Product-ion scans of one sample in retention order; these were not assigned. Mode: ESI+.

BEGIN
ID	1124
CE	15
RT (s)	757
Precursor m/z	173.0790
m/z | интенсивность %
--- | ---
112.055 | 49
131.072 | 43
132.080 | 39
135.091 | 39
137.171 | 55
142.919 | 94
148.085 | 100
155.001 | 61
156.908 | 43
157.041 | 49
157.079 | 42
157.085 | 97
157.883 | 59
158.096 | 93
159.066 | 51
159.101 | 63
160.039 | 49
160.113 | 39
END

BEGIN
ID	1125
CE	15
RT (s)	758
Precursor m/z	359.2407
m/z | интенсивность %
--- | ---
119.084 | 5
119.088 | 3
134.003 | 2
191.842 | 3
197.170 | 3
247.138 | 2
274.163 | 2
299.812 | 4
305.106 | 2
313.196 | 2
313.343 | 7
320.655 | 3
359.241 | 100
END

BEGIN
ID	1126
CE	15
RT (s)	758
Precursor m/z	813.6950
m/z | интенсивность %
--- | ---
123.116 | 2
135.117 | 2
288.030 | 3
313.269 | 4
324.767 | 3
336.865 | 4
357.141 | 3
380.223 | 2
535.471 | 3
537.485 | 4
543.447 | 4
557.447 | 7
559.465 | 6
566.521 | 3
743.893 | 3
810.674 | 3
811.635 | 3
813.693 | 100
END

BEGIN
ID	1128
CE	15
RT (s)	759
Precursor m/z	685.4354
m/z | интенсивность %
--- | ---
221.088 | 1
239.101 | 2
271.263 | 2
281.050 | 1
299.056 | 2
301.056 | 2
306.191 | 3
341.018 | 2
342.015 | 2
355.069 | 4
383.250 | 1
413.904 | 1
431.083 | 1
433.283 | 2
496.952 | 2
598.661 | 2
655.490 | 1
685.436 | 100
END

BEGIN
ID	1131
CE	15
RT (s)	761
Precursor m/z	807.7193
m/z | интенсивность %
--- | ---
124.124 | 36
177.162 | 29
220.260 | 24
329.316 | 27
535.470 | 82
537.482 | 71
538.495 | 36
548.288 | 28
549.481 | 54
550.474 | 25
550.490 | 29
551.500 | 45
551.661 | 20
563.501 | 47
564.508 | 56
608.649 | 27
669.553 | 21
807.723 | 100
END

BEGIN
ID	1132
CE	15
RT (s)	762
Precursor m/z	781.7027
m/z | интенсивность %
--- | ---
149.945 | 5
198.248 | 18
269.857 | 6
415.214 | 4
509.454 | 12
509.468 | 5
523.467 | 7
524.475 | 6
537.496 | 5
598.139 | 7
615.532 | 8
625.311 | 5
636.783 | 6
667.722 | 8
695.951 | 5
735.424 | 9
748.636 | 5
781.705 | 100
END

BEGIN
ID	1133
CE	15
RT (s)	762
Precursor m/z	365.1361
m/z | интенсивность %
--- | ---
119.087 | 58
184.890 | 44
190.084 | 47
222.911 | 100
239.025 | 72
286.721 | 64
294.130 | 42
326.168 | 67
327.227 | 53
346.247 | 42
365.136 | 90
END

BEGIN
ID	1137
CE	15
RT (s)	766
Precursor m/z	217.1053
m/z | интенсивность %
--- | ---
117.072 | 61
119.087 | 74
132.084 | 100
158.100 | 50
160.113 | 46
175.096 | 41
185.785 | 61
188.124 | 33
188.149 | 43
190.817 | 39
217.104 | 51
END

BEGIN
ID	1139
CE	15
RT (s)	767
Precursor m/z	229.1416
m/z | интенсивность %
--- | ---
121.091 | 69
124.086 | 100
130.047 | 42
132.052 | 42
132.081 | 44
134.098 | 89
142.089 | 53
147.106 | 58
149.111 | 64
150.092 | 53
158.085 | 50
166.079 | 42
168.077 | 69
184.087 | 50
188.083 | 47
212.118 | 44
216.112 | 63
END

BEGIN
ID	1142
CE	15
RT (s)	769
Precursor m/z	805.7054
m/z | интенсивность %
--- | ---
118.899 | 24
154.002 | 25
253.863 | 33
282.956 | 23
329.005 | 25
467.254 | 22
500.472 | 30
537.477 | 35
549.457 | 50
549.468 | 45
550.461 | 24
551.501 | 34
554.558 | 27
636.442 | 22
736.893 | 37
746.380 | 30
768.437 | 35
805.710 | 100
END

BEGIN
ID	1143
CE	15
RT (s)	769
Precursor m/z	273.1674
m/z | интенсивность %
--- | ---
152.065 | 37
170.099 | 30
171.173 | 30
192.071 | 25
204.177 | 42
211.123 | 30
215.171 | 25
236.892 | 31
254.139 | 35
273.165 | 100
END

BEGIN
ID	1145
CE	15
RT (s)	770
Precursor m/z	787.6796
m/z | интенсивность %
--- | ---
119.084 | 9
186.139 | 5
226.956 | 20
443.275 | 7
517.417 | 8
546.463 | 7
560.467 | 8
572.775 | 11
575.524 | 8
616.493 | 6
632.814 | 6
646.845 | 5
653.800 | 6
706.007 | 6
730.509 | 8
742.192 | 15
749.443 | 12
787.672 | 100
END

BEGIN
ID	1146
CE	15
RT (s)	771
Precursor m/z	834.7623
m/z | интенсивность %
--- | ---
107.086 | 59
195.140 | 37
283.059 | 32
535.461 | 51
535.477 | 57
536.477 | 54
538.490 | 73
549.479 | 46
551.477 | 32
561.487 | 38
563.496 | 100
563.512 | 61
564.500 | 34
576.511 | 31
577.515 | 73
589.514 | 35
605.906 | 45
779.008 | 30
END

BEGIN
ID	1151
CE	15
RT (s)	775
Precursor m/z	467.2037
m/z | интенсивность %
--- | ---
151.059 | 11
198.965 | 51
242.953 | 29
311.090 | 41
313.093 | 14
355.081 | 66
386.183 | 41
449.286 | 12
467.205 | 100
END

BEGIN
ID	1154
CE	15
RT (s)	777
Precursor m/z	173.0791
m/z | интенсивность %
--- | ---
112.140 | 45
116.902 | 50
117.013 | 69
118.067 | 100
130.073 | 45
133.078 | 64
141.070 | 83
142.123 | 60
144.084 | 57
148.095 | 93
150.006 | 50
153.927 | 74
157.091 | 76
161.095 | 64
164.007 | 62
164.833 | 62
166.028 | 86
170.828 | 47
END

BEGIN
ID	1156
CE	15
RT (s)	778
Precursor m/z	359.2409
m/z | интенсивность %
--- | ---
194.015 | 4
197.069 | 6
224.033 | 7
287.066 | 11
301.139 | 4
332.295 | 7
333.172 | 9
359.243 | 100
END

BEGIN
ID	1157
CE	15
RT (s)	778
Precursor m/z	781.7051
m/z | интенсивность %
--- | ---
109.102 | 4
396.837 | 8
467.214 | 5
468.215 | 4
499.699 | 5
509.472 | 6
523.458 | 5
523.477 | 10
550.748 | 5
556.513 | 4
562.924 | 5
614.646 | 9
651.362 | 5
690.147 | 7
697.635 | 5
748.792 | 4
759.361 | 5
781.708 | 100
END

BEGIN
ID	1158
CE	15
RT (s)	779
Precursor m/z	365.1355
m/z | интенсивность %
--- | ---
172.037 | 27
200.109 | 39
215.155 | 49
231.138 | 47
250.171 | 34
262.816 | 78
282.134 | 100
309.159 | 32
320.193 | 42
325.124 | 32
328.796 | 25
365.136 | 73
END

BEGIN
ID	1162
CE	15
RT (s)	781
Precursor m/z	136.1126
m/z | интенсивность %
--- | ---
108.045 | 44
109.065 | 53
121.076 | 67
121.089 | 56
133.010 | 45
136.114 | 100
END

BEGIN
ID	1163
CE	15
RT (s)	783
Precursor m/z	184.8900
m/z | интенсивность %
--- | ---
124.001 | 37
133.061 | 31
143.071 | 71
144.082 | 100
158.097 | 29
167.073 | 39
171.105 | 55
173.108 | 41
END

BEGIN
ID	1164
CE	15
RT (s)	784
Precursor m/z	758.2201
m/z | интенсивность %
--- | ---
147.063 | 12
149.044 | 12
221.083 | 25
223.082 | 17
265.020 | 29
281.053 | 100
282.052 | 35
300.064 | 11
324.982 | 12
326.966 | 23
341.014 | 19
341.020 | 45
342.018 | 14
342.027 | 12
355.068 | 15
429.090 | 25
503.109 | 14
540.110 | 14
END

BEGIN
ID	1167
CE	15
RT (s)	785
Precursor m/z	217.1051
m/z | интенсивность %
--- | ---
118.068 | 46
122.095 | 100
124.064 | 52
139.011 | 28
143.073 | 35
149.099 | 52
160.110 | 13
160.115 | 64
173.107 | 50
189.098 | 29
202.084 | 27
205.054 | 37
END

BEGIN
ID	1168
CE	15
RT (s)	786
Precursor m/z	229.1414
m/z | интенсивность %
--- | ---
118.062 | 17
118.088 | 23
145.080 | 23
148.087 | 100
149.089 | 44
171.097 | 22
173.096 | 29
173.106 | 20
174.103 | 16
174.127 | 22
189.955 | 17
190.111 | 18
196.912 | 31
205.168 | 32
212.163 | 20
214.117 | 39
215.114 | 16
229.139 | 65
END

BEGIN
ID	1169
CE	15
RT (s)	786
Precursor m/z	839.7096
m/z | интенсивность %
--- | ---
232.109 | 2
270.211 | 2
371.162 | 3
467.208 | 2
577.522 | 2
584.471 | 2
586.496 | 2
597.433 | 2
599.511 | 2
626.207 | 2
673.251 | 2
695.099 | 2
714.413 | 2
735.021 | 2
773.406 | 2
792.551 | 3
821.357 | 2
839.706 | 100
END

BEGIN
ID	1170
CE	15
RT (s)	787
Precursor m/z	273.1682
m/z | интенсивность %
--- | ---
109.078 | 38
110.046 | 56
119.060 | 82
120.081 | 72
123.096 | 77
124.089 | 74
147.041 | 100
148.085 | 67
162.105 | 49
219.195 | 69
227.181 | 49
230.139 | 54
231.132 | 49
234.156 | 67
END

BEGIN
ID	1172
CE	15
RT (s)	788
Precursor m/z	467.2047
m/z | интенсивность %
--- | ---
119.089 | 5
122.889 | 5
180.963 | 8
198.964 | 46
250.749 | 5
293.796 | 7
302.109 | 14
306.189 | 7
311.084 | 12
311.094 | 16
312.091 | 6
355.079 | 22
356.084 | 17
373.766 | 5
393.298 | 5
410.830 | 5
464.181 | 7
467.205 | 100
END

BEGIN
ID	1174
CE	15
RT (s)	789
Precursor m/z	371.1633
m/z | интенсивность %
--- | ---
126.974 | 79
148.937 | 51
160.110 | 46
214.109 | 63
237.054 | 35
257.315 | 100
261.140 | 44
263.114 | 42
265.131 | 35
268.711 | 42
272.787 | 74
292.136 | 44
313.208 | 35
325.329 | 70
331.826 | 49
334.255 | 37
340.251 | 35
367.336 | 53
END

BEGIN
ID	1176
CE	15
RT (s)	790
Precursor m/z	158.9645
m/z | интенсивность %
--- | ---
117.061 | 67
120.070 | 88
130.068 | 92
145.077 | 92
154.182 | 100
END

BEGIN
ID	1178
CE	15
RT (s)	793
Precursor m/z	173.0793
m/z | интенсивность %
--- | ---
104.071 | 52
107.886 | 56
116.040 | 47
118.068 | 39
118.925 | 65
121.896 | 44
126.079 | 60
132.080 | 77
134.072 | 56
143.060 | 39
144.081 | 40
146.108 | 85
148.088 | 42
159.889 | 44
166.951 | 42
169.881 | 55
170.159 | 55
173.081 | 100
END

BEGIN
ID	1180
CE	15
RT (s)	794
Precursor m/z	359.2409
m/z | интенсивность %
--- | ---
116.983 | 3
139.074 | 3
185.889 | 3
192.202 | 3
193.082 | 2
221.071 | 2
247.776 | 2
262.190 | 2
271.146 | 2
291.029 | 5
311.960 | 4
315.129 | 2
317.142 | 2
317.189 | 5
320.957 | 2
327.966 | 3
352.801 | 3
359.241 | 100
END

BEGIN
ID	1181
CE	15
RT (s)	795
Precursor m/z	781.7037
m/z | интенсивность %
--- | ---
117.089 | 3
122.920 | 6
229.087 | 2
250.946 | 3
377.934 | 3
380.819 | 2
389.117 | 2
392.848 | 3
455.950 | 3
521.932 | 3
537.478 | 3
537.489 | 3
554.658 | 2
669.848 | 3
711.583 | 4
719.100 | 2
779.323 | 2
781.701 | 100
END

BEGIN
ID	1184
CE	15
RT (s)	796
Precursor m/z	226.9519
m/z | интенсивность %
--- | ---
108.929 | 42
114.116 | 100
114.147 | 42
118.033 | 47
131.857 | 49
133.987 | 48
148.087 | 89
149.082 | 51
154.125 | 41
157.063 | 65
164.064 | 72
169.196 | 41
169.934 | 47
175.823 | 49
183.113 | 42
185.211 | 53
187.795 | 57
225.109 | 44
END

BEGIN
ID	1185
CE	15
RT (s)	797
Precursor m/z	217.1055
m/z | интенсивность %
--- | ---
115.052 | 28
117.060 | 43
120.083 | 33
137.085 | 35
144.081 | 48
147.103 | 35
150.164 | 37
157.091 | 32
175.097 | 27
177.092 | 82
185.084 | 32
185.108 | 27
189.116 | 43
191.084 | 32
193.021 | 27
199.099 | 48
202.100 | 90
217.107 | 100
END

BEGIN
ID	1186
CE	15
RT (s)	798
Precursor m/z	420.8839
m/z | интенсивность %
--- | ---
117.987 | 48
123.908 | 43
158.963 | 51
200.859 | 46
200.866 | 10
216.175 | 19
218.919 | 100
239.083 | 17
278.930 | 18
323.141 | 19
323.968 | 19
326.142 | 18
355.149 | 29
355.160 | 26
367.169 | 18
378.336 | 19
394.144 | 43
413.675 | 55
END

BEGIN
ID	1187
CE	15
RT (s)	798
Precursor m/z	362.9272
m/z | интенсивность %
--- | ---
132.106 | 100
158.963 | 30
175.968 | 19
182.094 | 58
183.066 | 56
190.030 | 58
221.130 | 26
226.952 | 26
226.974 | 18
237.104 | 23
249.119 | 73
278.154 | 34
282.136 | 19
286.818 | 38
319.142 | 39
END

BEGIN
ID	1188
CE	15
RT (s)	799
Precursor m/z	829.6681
m/z | интенсивность %
--- | ---
158.964 | 32
216.923 | 22
226.952 | 100
275.011 | 5
308.941 | 7
352.899 | 23
354.896 | 6
355.077 | 5
355.132 | 6
362.928 | 5
372.787 | 4
420.884 | 8
430.911 | 17
432.836 | 5
498.902 | 9
692.820 | 7
829.658 | 40
829.675 | 53
END

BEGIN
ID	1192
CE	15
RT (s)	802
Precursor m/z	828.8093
m/z | интенсивность %
--- | ---
214.918 | 100
318.958 | 36
351.071 | 37
439.767 | 34
440.238 | 40
466.403 | 46
474.833 | 81
527.658 | 48
552.547 | 64
575.189 | 70
583.701 | 45
608.672 | 34
638.917 | 38
684.612 | 48
685.987 | 52
701.940 | 56
785.808 | 44
786.613 | 34
END

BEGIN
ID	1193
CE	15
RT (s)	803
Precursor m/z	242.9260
m/z | интенсивность %
--- | ---
120.869 | 52
123.899 | 42
134.929 | 37
141.923 | 39
142.913 | 39
152.083 | 46
160.905 | 100
171.927 | 60
179.942 | 51
191.905 | 46
192.878 | 39
195.800 | 64
196.944 | 58
207.919 | 64
216.877 | 69
229.145 | 43
236.888 | 64
238.862 | 45
END

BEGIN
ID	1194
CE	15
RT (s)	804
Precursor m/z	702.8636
m/z | интенсивность %
--- | ---
214.920 | 100
254.901 | 27
344.707 | 25
344.878 | 49
359.248 | 31
364.354 | 25
391.075 | 30
407.218 | 25
419.856 | 33
429.082 | 25
474.012 | 42
570.793 | 35
582.727 | 34
594.669 | 53
612.036 | 26
640.324 | 27
647.656 | 38
651.342 | 30
END

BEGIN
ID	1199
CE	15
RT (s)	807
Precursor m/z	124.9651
m/z | интенсивность %
--- | ---
124.084 | 100
END

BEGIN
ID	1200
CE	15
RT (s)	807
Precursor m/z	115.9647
m/z | интенсивность %
--- | ---
105.944 | 100
107.943 | 44
END

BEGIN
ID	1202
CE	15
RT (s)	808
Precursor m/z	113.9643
m/z | интенсивность %
--- | ---
100.898 | 100
102.829 | 88
103.006 | 45
107.441 | 61
111.872 | 45
END

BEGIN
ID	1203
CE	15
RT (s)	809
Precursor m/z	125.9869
m/z | интенсивность %
--- | ---
107.787 | 100
END

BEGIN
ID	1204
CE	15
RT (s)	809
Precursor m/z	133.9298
m/z | интенсивность %
--- | ---
105.976 | 86
119.034 | 100
END

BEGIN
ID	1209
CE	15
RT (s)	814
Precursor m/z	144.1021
m/z | интенсивность %
--- | ---
102.056 | 49
103.957 | 75
117.475 | 30
144.100 | 100
END

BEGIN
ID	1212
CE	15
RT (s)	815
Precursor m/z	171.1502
m/z | интенсивность %
--- | ---
129.015 | 100
131.961 | 30
133.933 | 30
134.954 | 32
145.087 | 38
END

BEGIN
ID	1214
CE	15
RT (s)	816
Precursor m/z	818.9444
m/z | интенсивность %
--- | ---
141.139 | 28
384.230 | 33
415.206 | 51
462.238 | 35
465.484 | 33
514.202 | 100
518.012 | 30
570.556 | 29
615.598 | 42
732.648 | 30
744.589 | 39
762.797 | 46
765.919 | 31
769.420 | 74
806.385 | 28
810.830 | 45
813.013 | 42
817.309 | 41
END

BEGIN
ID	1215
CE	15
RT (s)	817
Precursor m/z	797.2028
m/z | интенсивность %
--- | ---
149.972 | 57
205.045 | 51
332.815 | 49
449.328 | 49
473.434 | 62
486.970 | 64
516.209 | 47
531.184 | 50
533.968 | 56
548.391 | 46
570.889 | 54
571.087 | 50
591.840 | 82
598.634 | 54
620.660 | 88
633.694 | 100
705.215 | 78
795.649 | 93
END

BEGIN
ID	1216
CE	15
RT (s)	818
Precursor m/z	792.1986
m/z | интенсивность %
--- | ---
182.080 | 52
188.154 | 52
200.122 | 81
233.159 | 58
351.089 | 56
367.299 | 48
428.190 | 87
460.261 | 56
477.357 | 48
483.954 | 88
489.115 | 62
655.506 | 48
660.697 | 67
673.619 | 58
675.626 | 100
682.647 | 69
714.904 | 54
736.612 | 71
END

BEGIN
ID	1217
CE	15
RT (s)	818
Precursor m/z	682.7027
m/z | интенсивность %
--- | ---
316.780 | 45
398.151 | 45
412.855 | 45
443.197 | 45
461.473 | 65
494.747 | 41
500.696 | 43
501.765 | 43
526.474 | 55
534.916 | 39
539.179 | 45
546.639 | 100
584.883 | 69
590.337 | 69
603.818 | 57
608.750 | 41
611.943 | 49
672.602 | 73
END

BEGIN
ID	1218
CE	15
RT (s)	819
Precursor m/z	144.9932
m/z | интенсивность %
--- | ---
121.310 | 100
END

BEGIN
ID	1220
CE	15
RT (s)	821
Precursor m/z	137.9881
m/z | интенсивность %
--- | ---
100.808 | 18
103.210 | 13
103.701 | 22
106.571 | 25
108.313 | 100
108.705 | 13
115.187 | 44
119.488 | 14
119.676 | 14
124.960 | 28
125.368 | 13
129.086 | 14
134.367 | 22
END

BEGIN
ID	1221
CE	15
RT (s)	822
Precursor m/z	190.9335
m/z | интенсивность %
--- | ---
105.962 | 25
110.959 | 27
135.042 | 29
138.067 | 71
150.912 | 33
167.166 | 51
168.792 | 33
170.989 | 49
174.872 | 35
176.044 | 35
179.902 | 100
END

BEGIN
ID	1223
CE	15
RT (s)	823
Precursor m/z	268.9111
m/z | интенсивность %
--- | ---
132.903 | 77
134.942 | 70
148.927 | 43
150.915 | 47
166.932 | 59
167.917 | 100
180.920 | 34
182.939 | 40
183.895 | 45
188.864 | 37
189.915 | 98
192.869 | 29
224.859 | 54
241.796 | 40
250.794 | 73
250.898 | 30
258.801 | 33
266.829 | 33
END

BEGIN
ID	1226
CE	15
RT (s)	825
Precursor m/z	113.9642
m/z | интенсивность %
--- | ---
104.082 | 67
110.830 | 100
END

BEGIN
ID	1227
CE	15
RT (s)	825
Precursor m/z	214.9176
m/z | интенсивность %
--- | ---
103.052 | 25
116.932 | 71
118.920 | 62
124.946 | 31
131.002 | 32
132.901 | 31
132.907 | 25
133.912 | 28
134.944 | 100
136.934 | 59
140.971 | 46
145.926 | 63
152.892 | 39
156.918 | 31
163.976 | 30
175.898 | 34
194.908 | 24
204.836 | 28
END

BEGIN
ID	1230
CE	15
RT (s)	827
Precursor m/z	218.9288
m/z | интенсивность %
--- | ---
105.068 | 17
117.954 | 18
118.921 | 49
120.956 | 59
122.949 | 28
128.082 | 100
132.999 | 15
138.966 | 28
142.928 | 21
150.964 | 30
159.920 | 17
168.031 | 19
168.922 | 15
179.995 | 18
202.051 | 16
204.827 | 30
206.870 | 15
217.085 | 15
END

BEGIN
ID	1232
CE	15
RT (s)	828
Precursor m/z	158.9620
m/z | интенсивность %
--- | ---
111.981 | 60
117.115 | 41
121.048 | 44
124.072 | 76
126.979 | 35
143.074 | 37
146.057 | 100
147.909 | 44
148.114 | 35
END

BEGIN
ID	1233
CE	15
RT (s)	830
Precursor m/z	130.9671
m/z | интенсивность %
--- | ---
113.964 | 96
121.060 | 100
END

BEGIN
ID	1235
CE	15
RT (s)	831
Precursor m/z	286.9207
m/z | интенсивность %
--- | ---
124.128 | 10
129.904 | 8
145.926 | 10
150.913 | 10
166.934 | 20
172.863 | 12
174.891 | 13
178.926 | 9
184.946 | 13
187.871 | 12
190.877 | 12
202.893 | 9
209.874 | 100
212.869 | 11
227.884 | 69
228.885 | 22
245.893 | 9
250.891 | 8
END

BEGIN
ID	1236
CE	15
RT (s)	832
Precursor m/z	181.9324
m/z | интенсивность %
--- | ---
100.931 | 36
100.955 | 81
100.959 | 100
102.023 | 36
103.009 | 52
118.968 | 33
122.059 | 36
138.936 | 60
172.891 | 40
END

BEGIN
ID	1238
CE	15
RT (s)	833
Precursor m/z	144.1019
m/z | интенсивность %
--- | ---
102.013 | 41
102.275 | 66
104.182 | 35
108.814 | 59
109.863 | 45
110.724 | 50
113.502 | 36
123.569 | 75
124.611 | 41
125.310 | 77
125.558 | 32
126.782 | 48
129.354 | 59
130.436 | 32
144.100 | 100
END

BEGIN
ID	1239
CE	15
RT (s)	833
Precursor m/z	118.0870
m/z | интенсивность %
--- | ---
106.790 | 86
106.872 | 68
116.046 | 100
END

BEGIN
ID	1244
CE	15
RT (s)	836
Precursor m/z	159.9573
m/z | интенсивность %
--- | ---
107.982 | 64
108.136 | 100
114.965 | 74
123.149 | 67
137.023 | 81
139.877 | 68
146.071 | 78
147.081 | 49
END

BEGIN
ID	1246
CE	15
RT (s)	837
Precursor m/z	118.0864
m/z | интенсивность %
--- | ---
118.089 | 100
END

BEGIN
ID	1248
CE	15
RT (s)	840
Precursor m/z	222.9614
m/z | интенсивность %
--- | ---
104.903 | 26
132.904 | 100
133.912 | 44
135.909 | 29
139.954 | 45
149.909 | 65
150.914 | 95
151.926 | 52
153.910 | 73
162.100 | 34
167.919 | 44
168.926 | 26
187.852 | 34
203.237 | 58
204.832 | 42
209.871 | 43
212.927 | 34
213.933 | 62
END

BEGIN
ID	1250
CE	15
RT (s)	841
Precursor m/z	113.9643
m/z | интенсивность %
--- | ---
106.053 | 100
END

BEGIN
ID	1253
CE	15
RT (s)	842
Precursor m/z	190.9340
m/z | интенсивность %
--- | ---
107.051 | 47
132.905 | 15
144.868 | 49
149.910 | 30
150.913 | 17
151.913 | 28
169.955 | 100
190.933 | 16
END

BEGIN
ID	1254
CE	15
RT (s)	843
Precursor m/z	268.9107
m/z | интенсивность %
--- | ---
130.907 | 84
132.904 | 56
148.925 | 100
150.913 | 58
166.933 | 52
167.919 | 65
168.917 | 29
178.894 | 42
184.949 | 33
185.886 | 61
191.042 | 25
191.927 | 38
192.873 | 62
194.879 | 46
210.880 | 67
212.922 | 58
239.982 | 44
246.900 | 25
END

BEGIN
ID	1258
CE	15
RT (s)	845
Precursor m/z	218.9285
m/z | интенсивность %
--- | ---
114.959 | 26
116.953 | 15
119.968 | 21
120.952 | 32
120.956 | 16
132.905 | 14
133.914 | 14
136.931 | 26
138.957 | 15
140.963 | 19
147.131 | 24
151.922 | 76
155.189 | 100
159.044 | 15
174.909 | 17
175.074 | 21
190.980 | 16
195.098 | 14
END

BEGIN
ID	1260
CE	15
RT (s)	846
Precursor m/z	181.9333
m/z | интенсивность %
--- | ---
100.957 | 50
103.010 | 47
108.959 | 50
120.958 | 37
132.904 | 100
137.021 | 39
148.919 | 50
END

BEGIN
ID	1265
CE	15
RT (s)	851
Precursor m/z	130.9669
m/z | интенсивность %
--- | ---
131.047 | 100
END

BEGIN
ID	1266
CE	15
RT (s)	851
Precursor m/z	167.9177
m/z | интенсивность %
--- | ---
107.951 | 100
112.957 | 54
115.055 | 92
130.906 | 51
130.967 | 95
149.015 | 38
150.914 | 70
151.913 | 84
155.072 | 62
END

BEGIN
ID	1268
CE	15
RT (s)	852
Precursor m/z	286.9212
m/z | интенсивность %
--- | ---
144.869 | 10
156.891 | 13
166.934 | 33
167.919 | 15
172.862 | 10
180.921 | 13
192.873 | 22
209.875 | 100
210.874 | 11
211.870 | 24
212.869 | 23
227.883 | 12
227.891 | 20
228.883 | 14
245.893 | 10
247.751 | 12
250.899 | 11
268.921 | 12
END

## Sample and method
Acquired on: Waters SYNAPT G2-S
